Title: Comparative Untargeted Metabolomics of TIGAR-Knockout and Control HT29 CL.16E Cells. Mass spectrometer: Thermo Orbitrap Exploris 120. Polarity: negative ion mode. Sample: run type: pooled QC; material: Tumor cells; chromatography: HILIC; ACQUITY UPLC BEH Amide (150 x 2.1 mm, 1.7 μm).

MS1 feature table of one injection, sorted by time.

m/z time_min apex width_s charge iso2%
771.5185 0.72 3.6e6 3 1 -
769.5027 0.72 2.2e6 3 1 -
790.1654 0.72 1.2e6 5 - -
678.1353 0.72 4.6e5 5 1 -
137.0244 0.72 4.3e6 2 1 -
662.1404 0.72 2.0e6 5 - -
626.5479 0.72 1.8e6 4 1 9
161.9136 0.72 1.4e6 2 - -
146.9660 0.72 1.3e6 4 - -
243.8994 0.72 7.1e5 2 - -
767.4872 0.72 6.7e5 3 1 -
373.1359 0.72 6.3e5 5 1 -
654.5793 0.72 5.8e5 4 1 -
186.9058 0.72 5.4e5 2 - -
225.8699 0.72 4.8e5 2 - -
759.5182 0.72 4.2e5 3 1 -
248.8936 0.73 3.7e6 2 - -
171.0121 0.73 3.7e6 2 1 5
745.5028 0.73 3.0e6 2 1 18
221.8746 0.73 2.8e6 2 - -
598.5166 0.73 1.9e6 4 1 9
223.8725 0.73 1.7e6 2 - -
159.8868 0.73 1.7e6 2 - -
250.8918 0.73 1.6e6 2 - -
743.4872 0.73 1.0e6 2 1 -
150.9211 0.73 1.0e6 2 - -
134.8947 0.73 8.9e5 4 - -
169.0176 0.73 7.4e5 4 - -
152.9193 0.73 5.1e5 2 - -
93.0346 0.73 4.9e5 3 - -
174.0230 0.73 4.4e5 2 - -
161.8850 0.73 5.7e5 2 - -
719.4874 0.73 4.6e5 2 1 -
241.0722 0.74 2.3e6 2 2 -
164.9863 0.74 1.7e6 2 - -
483.1515 0.74 1.1e6 2 1 -
249.0779 0.74 7.1e5 3 2 -
234.0644 0.74 7.0e5 2 - -
325.1575 0.74 6.5e5 1 - -
194.8556 0.74 4.9e5 4 - -
239.1289 0.75 2.1e6 2 1 -
155.0020 0.75 1.9e6 2 - -
195.1390 0.75 1.5e6 2 1 -
80.9652 0.75 1.9e6 4 - -
133.9918 0.75 1.2e6 2 - -
129.0194 0.75 5.7e5 3 - -
193.0904 0.75 5.1e5 2 - -
589.3279 0.76 8.0e5 2 1 -
717.4849 0.76 4.5e5 5 - -
136.9914 0.76 2.8e6 2 - -
84.0203 0.76 6.0e5 1 - -
321.2201 0.76 1.0e6 2 1 -
95.9522 0.76 5.5e5 4 - -
72.9931 0.76 4.3e5 3 - -
299.2592 0.77 1.1e6 2 1 -
171.8318 0.77 9.4e5 4 - -
341.2690 0.77 5.8e5 2 - -
237.1132 0.77 5.6e5 2 - -
123.9021 0.78 4.3e6 8 - -
119.0170 0.78 2.4e6 8 - -
212.8348 0.78 6.4e5 5 - -
214.8329 0.78 5.7e5 6 - -
327.2542 0.78 5.6e5 2 - -
594.1336 0.78 4.3e5 9 - -
569.2649 0.78 4.1e5 16 - -
271.2279 0.78 2.7e6 2 1 -
132.8679 0.78 1.7e6 7 - -
135.0122 0.78 1.4e6 2 - -
419.2563 0.78 1.3e6 2 1 -
291.1602 0.78 9.4e5 2 1 -
463.1112 0.78 5.6e5 2 - -
136.8632 0.78 5.0e5 3 - -
79.9573 0.78 4.4e5 5 - -
167.8367 0.79 2.7e6 4 - -
169.8337 0.79 2.4e6 4 - -
262.0641 0.79 1.1e6 2 - -
587.3486 0.79 6.2e5 2 1 -
596.3342 0.79 7.6e5 1 1 -
181.0507 0.79 7.1e5 4 - -
311.1864 0.79 5.7e5 2 - -
185.0125 0.79 4.2e5 2 - -
173.8291 0.79 4.1e5 4 - -
593.3228 0.80 9.6e5 2 1 -
173.0455 0.80 9.5e5 3 - -
277.1445 0.80 9.2e5 3 1 -
156.0051 0.80 5.2e5 2 - -
795.5195 0.80 5.1e5 2 1 -
391.2250 0.80 4.6e5 2 - -
140.9863 0.80 3.4e6 2 - -
208.0649 0.80 1.4e6 5 - -
769.5026 0.80 6.3e5 2 1 -
112.9611 0.81 2.1e6 8 - -
773.5342 0.81 1.5e6 2 1 20
771.5186 0.81 1.1e6 2 1 -
213.0075 0.81 6.1e5 2 - -
94.9654 0.81 3.4e6 5 - -
745.5026 0.81 1.8e6 2 1 -
743.4871 0.81 4.8e5 2 - -
218.0492 0.82 1.3e6 2 - -
719.4872 0.82 8.8e5 1 1 -
167.8516 0.83 2.9e6 3 - -
169.8496 0.83 4.9e6 2 - -
644.3393 0.83 4.0e6 3 1 85
301.6832 0.83 3.0e6 3 - -
224.7628 0.83 1.5e6 3 - -
171.8477 0.83 1.5e6 3 - -
142.9173 0.83 9.2e5 2 - -
140.9193 0.83 9.0e5 2 - -
220.7668 0.83 9.0e5 3 - -
307.6773 0.83 4.3e5 2 - -
180.8421 0.83 4.3e5 2 - -
303.6812 0.84 3.7e6 3 - -
222.7648 0.84 2.1e6 3 - -
671.3121 0.84 3.7e6 2 1 9
418.1706 0.84 2.7e6 3 1 98
205.0482 0.84 2.5e6 3 1 -
335.1524 0.84 2.2e6 2 2 -
305.6792 0.84 2.1e6 2 - -
259.7315 0.84 1.9e6 4 - -
178.8154 0.84 1.7e6 4 - -
213.7841 0.84 1.1e6 10 - -
299.6852 0.84 1.0e6 3 - -
255.7357 0.84 7.5e5 4 - -
180.8128 0.84 5.9e5 2 - -
353.0482 0.85 4.4e6 3 1 6
635.4027 0.85 2.1e6 4 1 -
389.1211 0.85 2.0e6 2 1 -
748.4867 0.85 1.8e6 3 1 -
261.7292 0.85 8.3e5 3 - -
268.0439 0.85 7.0e5 3 - -
155.0714 0.85 6.1e5 7 - -
388.1548 0.85 5.8e5 2 1 -
522.3186 0.85 5.5e5 2 - -
241.0249 0.85 5.3e5 3 - -
221.0222 0.85 5.3e5 3 - -
309.1703 0.85 3.6e6 2 1 -
257.7336 0.85 2.0e6 4 - -
176.8173 0.85 1.4e6 4 - -
209.1547 0.85 1.2e6 3 1 -
215.7814 0.85 8.8e5 5 - -
152.0023 0.85 1.1e6 1 - -
122.9758 0.85 7.4e5 7 - -
99.0087 0.85 5.8e5 2 - -
96.9624 0.86 2.1e6 5 - -
115.0401 0.86 1.8e6 2 - -
449.1496 0.86 4.5e5 1 - -
151.0071 0.87 4.9e5 2 - -
105.9894 0.87 5.3e5 11 - -
132.9294 0.87 5.0e5 16 - -
115.0037 0.88 2.3e6 6 1 -
593.1300 0.88 1.2e6 9 - -
144.9617 0.88 4.9e5 2 - -
76.9700 0.88 3.9e6 11 - -
71.0138 0.88 2.7e6 7 - -
339.2474 0.88 1.2e6 14 - -
171.8318 0.88 5.3e5 3 - -
578.4874 0.88 4.4e5 14 - -
112.9611 0.89 2.2e6 8 - -
563.5522 0.89 1.9e6 16 - -
130.9312 0.89 9.6e5 19 - -
536.5242 0.89 7.0e5 16 - -
140.9863 0.89 1.2e6 4 - -
328.2317 0.89 5.8e5 2 - -
388.1548 0.90 1.5e6 3 1 -
181.0255 0.90 6.8e5 2 - -
403.1886 0.90 1.0e6 2 1 -
472.2186 0.90 1.8e6 2 1 -
136.8632 0.90 5.6e5 4 - -
123.9021 0.91 4.2e6 5 - -
171.8317 0.91 6.7e5 2 - -
80.9168 0.91 5.0e6 1 - -
577.4840 0.91 1.1e6 12 - -
402.0904 0.91 8.8e5 16 - -
167.8367 0.92 1.9e6 6 - -
398.0334 0.92 9.2e5 4 1 -
114.9582 0.92 7.6e5 37 - -
129.0194 0.93 1.6e6 9 1 -
187.0612 0.93 1.2e6 2 - -
449.1496 0.93 8.3e5 2 1 -
566.4426 0.93 5.4e5 2 1 -
210.9997 0.93 2.7e6 8 1 -
89.0428 0.93 4.9e5 17 - -
236.1054 0.94 3.6e6 2 1 -
221.1547 0.94 2.2e6 2 1 -
85.0295 0.94 1.8e6 6 - -
215.0231 0.94 1.4e6 3 - -
286.1847 0.94 6.2e5 2 - -
367.3575 0.94 4.9e5 2 1 -
220.1467 0.94 4.7e5 2 - -
365.3419 0.94 1.4e6 2 1 -
249.1496 0.94 8.0e5 38 1 -
211.7862 0.94 7.4e5 9 - -
401.0873 0.95 3.2e6 16 - -
162.9579 0.95 1.9e6 12 - -
538.4113 0.95 8.9e5 2 1 -
564.5557 0.95 7.2e5 16 - -
981.2074 0.95 6.8e5 2 1 -
136.8632 0.95 4.9e5 4 - -
269.1031 0.95 4.2e5 5 - -
917.1950 0.95 1.3e6 2 1 19
339.3261 0.95 1.0e6 2 - -
869.1775 0.95 6.3e5 2 1 -
337.3113 0.95 6.2e5 2 - -
224.0280 0.95 5.1e5 2 - -
223.0284 0.95 3.8e6 3 1 10
165.0409 0.95 2.5e6 3 - -
853.1826 0.95 2.1e6 2 1 13
239.0597 0.95 2.1e6 3 1 12
91.0221 0.95 1.8e6 3 - -
313.0786 0.95 1.0e6 2 - -
149.0096 0.95 1.0e6 3 - -
805.1652 0.95 6.6e5 3 1 -
297.0472 0.95 5.7e5 4 - -
789.1703 0.96 2.9e6 2 1 12
741.1528 0.96 1.1e6 2 1 -
307.2644 0.96 8.6e5 2 1 -
763.1464 0.96 6.8e5 2 - -
250.1449 0.96 5.1e5 6 - -
725.1579 0.96 4.5e6 2 1 10
677.1402 0.96 1.1e6 2 1 -
699.1341 0.96 7.9e5 2 1 27
649.4542 0.96 5.0e5 2 - -
423.3264 0.96 4.8e5 1 - -
564.3445 0.97 2.5e6 2 1 -
162.9579 0.97 2.0e6 15 - -
311.2956 0.97 1.5e6 2 1 -
309.2800 0.97 1.4e6 2 1 -
635.1217 0.97 8.2e5 2 1 37
515.3527 0.97 7.0e5 2 1 -
96.9624 0.97 3.1e6 7 - -
554.3372 0.97 9.9e5 1 - -
613.1278 0.97 8.9e5 2 - -
598.1277 0.97 6.3e5 2 - -
515.1259 0.97 5.6e5 2 - -
597.1329 0.98 4.5e6 2 1 15
697.2913 0.98 2.5e6 2 1 -
527.3180 0.98 2.5e6 2 1 41
535.1325 0.98 1.1e6 2 - -
433.2624 0.98 6.8e5 1 - -
295.2643 0.98 6.4e5 2 - -
571.1096 0.98 5.3e5 2 - -
149.9052 0.98 4.7e5 14 - -
548.9261 0.98 4.6e5 2 - -
514.9648 0.98 4.4e5 2 - -
533.1202 0.98 2.5e6 2 1 -
293.1798 0.98 8.5e5 1 - -
471.1196 0.98 8.2e5 2 - -
464.9909 0.98 7.8e5 1 - -
500.9493 0.98 7.1e5 1 - -
498.9521 0.98 6.9e5 1 - -
512.9680 0.98 6.2e5 2 - -
571.1501 0.98 6.2e5 1 - -
534.9105 0.98 5.7e5 1 - -
415.2308 0.98 5.4e5 1 - -
466.9880 0.98 5.1e5 1 - -
451.1131 0.98 4.7e5 2 - -
532.9131 0.98 4.5e5 2 - -
297.2801 0.98 4.5e5 2 - -
152.0353 0.99 1.7e6 2 - -
125.8991 0.99 1.4e6 22 - -
163.1129 0.99 1.0e6 1 - -
136.8631 0.99 8.4e5 1 - -
475.3097 0.99 5.8e5 2 - -
585.3288 0.99 5.7e5 1 - -
267.1438 0.99 5.1e5 39 - -
507.1372 0.99 4.7e5 1 - -
399.2171 0.99 4.2e5 23 - -
203.8689 0.99 1.9e6 9 - -
548.4321 0.99 1.5e6 2 1 -
212.8348 0.99 9.0e5 4 - -
214.8329 0.99 8.0e5 4 - -
517.2662 0.99 5.1e5 1 - -
407.2469 0.99 5.0e5 1 - -
556.4486 0.99 4.8e5 1 - -
660.4013 0.99 4.4e5 2 - -
267.2330 0.99 3.2e6 2 1 -
125.9003 0.99 2.2e6 22 1 39
205.8671 0.99 1.5e6 9 - -
171.8317 0.99 1.5e6 5 - -
134.8648 0.99 1.4e6 11 - -
810.9942 0.99 1.1e6 2 1 100
528.4169 0.99 9.5e5 2 1 -
547.3171 0.99 8.5e5 2 - -
199.0612 0.99 6.4e5 9 - -
170.9969 0.99 6.3e5 2 - -
152.0023 0.99 5.3e5 5 - -
212.0751 1.00 8.0e5 36 - -
449.2034 1.00 5.9e5 1 - -
298.1564 1.00 4.4e5 9 - -
115.9397 1.00 4.2e5 18 - -
269.2486 1.00 4.2e6 2 1 -
479.2239 1.00 2.1e6 2 1 40
333.2288 1.00 2.0e6 2 - -
355.2271 1.00 1.3e6 2 1 -
291.1964 1.00 4.6e5 2 - -
165.0409 1.01 8.1e5 2 - -
307.2280 1.01 5.2e5 2 - -
411.1610 1.01 7.5e5 2 - -
158.9118 1.01 5.1e5 19 - -
205.1598 1.02 4.2e6 2 1 -
167.8367 1.02 3.9e6 7 - -
655.4218 1.02 2.1e6 2 1 11
376.1838 1.02 1.7e6 2 1 -
963.0469 1.02 1.2e6 1 1 44
1025.0472 1.02 9.1e5 1 - -
359.1525 1.02 8.5e5 2 - -
313.0785 1.02 7.4e5 2 - -
110.0090 1.02 6.9e5 1 - -
413.1579 1.02 4.1e5 1 - -
171.8318 1.02 1.4e6 5 - -
277.2173 1.02 1.3e6 2 1 -
164.9550 1.02 8.8e5 37 - -
277.1806 1.02 8.0e5 2 - -
653.4060 1.02 7.3e5 2 - -
239.2017 1.03 1.1e6 2 - -
291.0910 1.03 7.8e5 2 - -
373.0445 1.03 6.9e5 2 - -
979.3218 1.03 6.7e5 1 1 -
594.4853 1.03 6.2e5 1 - -
341.2690 1.03 6.0e5 2 - -
820.6535 1.03 5.1e5 1 - -
654.4097 1.03 5.0e5 1 - -
105.6997 1.03 4.2e5 1 - -
307.1223 1.03 2.3e6 2 - -
177.0921 1.03 1.4e6 1 - -
82.0068 1.03 1.1e6 1 - -
707.5689 1.03 7.7e5 1 - -
180.0336 1.03 7.2e5 2 - -
82.1183 1.03 4.6e5 2 - -
741.0559 1.04 4.5e6 2 1 13
695.0482 1.04 2.5e6 2 1 -
84.3392 1.04 2.1e6 2 - -
630.4851 1.04 1.2e6 1 - -
84.3402 1.04 1.1e6 2 - -
977.3069 1.04 9.0e5 2 1 -
84.4506 1.04 6.5e5 1 - -
189.2645 1.04 5.7e5 2 - -
697.3917 1.04 5.6e5 2 - -
758.0912 1.04 4.7e5 1 - -
160.9115 1.04 4.6e5 16 - -
299.2017 1.04 4.5e5 2 - -
893.0586 1.04 4.4e5 2 - -
755.0719 1.04 4.4e5 2 - -
202.0788 1.04 4.2e6 4 1 -
336.3273 1.04 2.8e6 2 1 -
626.4136 1.04 1.0e6 33 - -
225.1860 1.04 1.0e6 2 - -
81.2258 1.04 8.0e5 2 - -
1009.2965 1.04 7.1e5 2 - -
735.0210 1.04 6.8e5 2 1 -
433.1719 1.04 5.5e5 2 - -
797.0441 1.04 4.3e5 2 - -
791.0394 1.04 2.0e6 2 1 20
841.0340 1.04 1.5e6 2 1 -
157.1234 1.04 1.5e6 2 - -
203.0866 1.04 1.4e6 4 - -
84.2280 1.04 1.2e6 2 - -
534.4891 1.04 9.1e5 2 - -
173.8291 1.04 7.5e5 6 - -
299.0265 1.04 7.3e5 4 - -
136.8632 1.04 6.9e5 4 - -
489.3119 1.04 5.5e5 5 - -
223.0284 1.05 2.6e6 2 - -
395.2434 1.05 2.5e6 2 1 -
547.3169 1.05 2.4e6 2 1 -
812.9873 1.05 1.6e6 3 1 -
362.1714 1.05 1.2e6 1 - -
420.2498 1.05 8.6e5 2 - -
660.4017 1.05 8.3e5 2 - -
434.2327 1.05 6.9e5 3 - -
904.1228 1.05 6.1e5 2 - -
961.2056 1.05 4.4e5 2 - -
123.9021 1.05 4.5e6 5 - -
785.4739 1.05 4.0e6 1 1 35
119.0170 1.05 2.6e6 12 - -
375.2419 1.05 2.2e6 2 - -
215.0231 1.05 2.0e6 3 - -
239.0597 1.05 1.9e6 2 - -
344.1710 1.05 1.9e6 2 - -
242.1762 1.05 1.9e6 2 - -
539.3351 1.05 1.6e6 2 - -
470.2327 1.05 1.6e6 2 1 -
282.2803 1.05 1.5e6 2 1 -
377.2215 1.05 8.5e5 4 - -
640.4002 1.05 7.0e5 2 - -
707.3932 1.05 6.8e5 2 - -
265.2537 1.05 6.7e5 1 - -
84.9512 1.05 6.3e5 6 - -
570.4661 1.05 6.0e5 2 - -
396.2261 1.05 4.6e5 2 - -
734.4124 1.05 4.3e5 1 - -
165.0193 1.06 2.0e6 5 1 -
181.0507 1.06 1.4e6 5 - -
298.1297 1.06 1.2e6 4 - -
152.0353 1.06 9.3e5 2 - -
688.4909 1.06 9.1e5 2 1 -
626.5478 1.06 7.5e5 3 - -
479.3740 1.06 7.2e5 2 - -
261.1346 1.06 7.1e5 1 - -
171.0663 1.06 6.9e5 4 - -
